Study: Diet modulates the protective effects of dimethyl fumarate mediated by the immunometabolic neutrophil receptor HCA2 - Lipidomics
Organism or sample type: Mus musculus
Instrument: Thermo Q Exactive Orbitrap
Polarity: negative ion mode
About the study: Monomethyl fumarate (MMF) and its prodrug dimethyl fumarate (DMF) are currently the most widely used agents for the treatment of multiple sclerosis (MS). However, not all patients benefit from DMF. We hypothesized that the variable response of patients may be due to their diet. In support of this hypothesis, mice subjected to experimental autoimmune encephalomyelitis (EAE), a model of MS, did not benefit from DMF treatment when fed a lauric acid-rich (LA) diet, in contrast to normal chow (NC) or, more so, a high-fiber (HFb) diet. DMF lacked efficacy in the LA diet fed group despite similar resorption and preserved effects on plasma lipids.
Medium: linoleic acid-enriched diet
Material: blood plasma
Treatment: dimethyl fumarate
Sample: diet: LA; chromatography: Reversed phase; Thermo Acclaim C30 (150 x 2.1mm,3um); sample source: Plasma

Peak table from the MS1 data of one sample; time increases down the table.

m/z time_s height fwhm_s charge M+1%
1808.050 448 1.5e5 15 - -
1528.057 448 1.3e5 17 1 73
1156.463 448 1.2e5 14 - -
1596.047 448 9.3e4 14 1 89
1106.449 448 9.1e4 11 1 95
711.544 448 8.6e4 25 - -
1722.092 448 7.5e4 17 - -
1040.464 448 7.5e4 11 - -
1876.037 448 6.9e4 11 1 111
767.534 448 4.8e4 13 - -
459.326 448 4.8e4 26 - -
887.545 448 4.1e4 14 - -
831.503 451 7.5e5 17 1 55
721.551 451 6.4e5 12 1 43
978.491 451 6.1e5 15 1 52
1504.058 451 6.0e5 12 1 96
1554.073 451 4.2e5 12 1 96
1046.478 451 4.1e5 15 1 42
920.460 451 4.0e5 12 - -
842.555 451 3.9e5 15 1 53
988.447 451 3.8e5 12 - -
1573.049 451 3.7e5 9 - -
661.529 451 3.5e5 12 - -
608.265 451 3.3e5 12 - -
1640.036 451 3.3e5 9 - -
1622.062 451 3.1e5 12 1 85
788.547 451 3.0e5 12 - -
1690.050 451 2.4e5 12 1 85
1056.434 451 2.3e5 12 - -
1672.079 451 2.1e5 14 1 144
1708.022 451 2.1e5 17 - -
1124.423 451 1.9e5 15 - -
1422.809 451 1.5e5 14 1 78
976.507 451 1.5e5 27 1 49
1758.039 451 1.3e5 14 1 104
1680.030 451 1.2e5 12 - -
791.517 451 1.2e5 12 - -
1844.004 451 8.5e4 17 - -
770.499 451 7.8e4 12 - -
1073.528 451 7.3e4 11 - -
899.492 451 6.9e4 17 - -
786.529 451 6.4e4 17 - -
995.479 451 6.4e4 12 - -
1472.825 454 9.4e5 12 1 84
901.545 454 8.0e5 12 1 52
710.477 454 5.9e5 12 1 39
949.507 454 5.2e5 12 - -
696.542 454 2.0e5 9 1 47
1114.465 454 1.9e5 15 - -
1611.048 454 1.7e5 18 - -
820.517 454 1.7e5 44 1 44
1018.498 454 1.3e5 17 - -
715.458 454 1.2e5 12 - -
1372.794 457 2.9e5 18 - -
1530.073 457 2.8e5 15 1 102
558.461 457 6.6e4 70 - -
936.520 460 8.7e5 22 1 62
705.555 460 5.6e5 16 - -
781.487 460 5.1e5 19 1 41
1556.089 460 4.2e5 16 1 110
1004.507 460 4.2e5 22 1 68
1489.095 460 3.2e5 13 - -
614.482 460 3.2e5 19 1 34
526.484 460 2.9e5 12 - -
1580.089 460 2.7e5 25 1 113
572.490 460 2.6e5 12 - -
1624.072 460 2.6e5 25 1 118
814.564 460 2.2e5 19 - -
1649.081 460 2.2e5 22 - -
1598.064 460 1.8e5 18 1 146
800.622 460 1.7e5 19 - -
1073.493 460 1.4e5 13 - -
1716.066 460 1.4e5 25 - -
1140.483 460 1.2e5 13 - -
806.598 460 8.5e4 19 - -
777.576 460 8.3e4 13 - -
836.545 463 9.3e5 16 1 49
907.535 463 7.1e5 16 1 55
924.577 463 6.6e5 16 1 55
1674.094 463 4.1e5 16 1 120
795.519 463 3.6e5 16 1 53
924.627 463 3.6e5 13 - -
700.537 463 3.4e5 13 - -
844.570 463 2.9e5 28 1 51
1540.114 463 2.7e5 13 - -
847.597 463 2.6e5 13 1 32
946.475 463 2.4e5 19 1 85
1014.462 463 2.4e5 16 1 77
1225.740 463 2.0e5 13 - -
1692.058 463 1.7e5 31 1 139
1082.449 463 1.6e5 16 - -
1810.069 463 1.6e5 13 1 136
1339.735 463 1.4e5 13 - -
1760.050 463 1.1e5 22 1 121
581.351 463 9.5e4 21 - -
1888.005 463 9.2e4 18 - -
748.570 463 9.1e4 13 - -
1150.438 463 8.5e4 13 - -
786.509 466 7.6e5 13 1 55
1606.104 466 6.0e5 26 1 131
1054.523 466 5.0e5 16 1 52
996.492 466 4.9e5 13 1 43
1656.121 466 4.6e5 13 1 116
864.575 466 4.4e5 16 1 35
1064.478 466 3.7e5 13 - -
875.494 466 2.5e5 16 1 49
894.587 466 2.5e5 19 1 55
1132.465 466 2.4e5 10 - -
1122.511 466 2.4e5 16 - -
1630.105 466 2.3e5 19 1 122
840.530 466 2.0e5 13 - -
1066.480 466 1.4e5 13 - -
1753.037 466 1.1e5 13 - -
1820.022 466 1.1e5 19 1 93
686.477 470 2.9e5 13 - -
1698.098 470 1.3e5 19 - -
867.550 470 1.0e5 13 - -
1784.054 470 7.1e4 16 - -
703.540 473 9.0e5 23 1 37
808.550 473 7.9e5 17 1 49
1613.061 473 7.3e5 17 1 113
1663.080 473 7.0e5 13 1 112
822.595 473 5.7e5 13 - -
1731.068 473 4.6e5 20 1 91
1681.047 473 4.3e5 17 1 99
862.562 473 4.3e5 20 1 62
583.494 473 3.8e5 13 1 38
1129.469 473 3.6e5 13 - -
1706.053 473 2.6e5 19 - -
960.521 473 2.5e5 17 - -
858.591 473 2.3e5 16 - -
1751.049 473 2.3e5 17 - -
1591.080 473 2.2e5 19 - -
1161.402 473 2.0e5 16 - -
1799.056 473 1.9e5 16 1 102
736.517 473 1.6e5 19 - -
939.523 473 1.5e5 20 - -
1818.028 473 1.3e5 19 - -
1867.039 473 1.0e5 16 - -
1061.482 476 9.2e5 13 1 59
957.444 476 9.1e5 13 1 53
762.532 476 7.4e5 16 - -
1637.063 476 4.9e5 9 1 117
1025.432 476 4.8e5 13 - -
771.518 476 4.2e5 13 1 43
618.477 476 2.4e5 16 - -
2521.580 476 2.3e5 12 - -
1749.042 476 2.3e5 13 - -
2613.557 476 1.7e5 23 - -
1832.022 476 1.5e5 12 1 92
2523.582 476 1.5e5 16 1 110
759.567 476 1.2e5 19 - -
1707.065 479 6.9e5 12 1 98
693.472 479 6.1e5 13 1 38
1742.060 479 5.6e5 12 1 77
1109.695 479 5.1e5 13 1 70
1063.691 479 4.3e5 13 1 53
1040.481 479 3.5e5 23 1 51
1775.050 479 3.4e5 16 1 120
712.494 479 3.0e5 13 1 47
1765.037 479 2.6e5 13 - -
1650.092 479 2.2e5 23 - -
1843.037 479 2.1e5 19 - -
2545.582 479 2.0e5 13 1 72
2420.624 479 1.8e5 12 - -
782.535 479 1.5e5 16 - -
1845.043 479 1.5e5 27 - -
702.508 479 1.4e5 19 - -
2556.591 479 1.2e5 19 - -
2680.555 479 1.1e5 12 - -
2616.586 479 1.0e5 22 - -
378.153 479 1.0e5 33 - -
1890.019 479 7.4e4 41 - -
1939.034 479 6.2e4 23 - -
1676.109 483 6.3e5 13 1 94
1733.080 483 6.2e5 13 1 80
887.619 483 4.4e5 10 - -
972.492 483 3.8e5 17 1 58
1633.124 483 3.7e5 16 - -
1801.068 483 3.5e5 19 1 95
752.522 483 3.4e5 14 1 29
1768.079 483 3.0e5 17 1 87
983.460 483 3.0e5 19 1 67
933.624 483 2.7e5 13 - -
717.521 483 2.4e5 14 - -
841.582 483 2.4e5 13 - -
1690.103 483 2.3e5 13 - -
1051.449 483 2.2e5 23 - -
816.530 483 2.0e5 13 1 79
1701.112 483 1.9e5 23 - -
1108.466 483 1.9e5 23 1 67
1812.081 483 1.9e5 27 1 94
871.590 483 1.8e5 29 - -
1869.052 483 1.8e5 19 1 102
843.551 483 1.7e5 14 - -
908.566 483 1.6e5 14 - -
1652.094 483 1.6e5 26 - -
1119.432 483 1.1e5 17 - -
1822.030 483 1.1e5 42 - -
648.498 483 1.1e5 17 - -
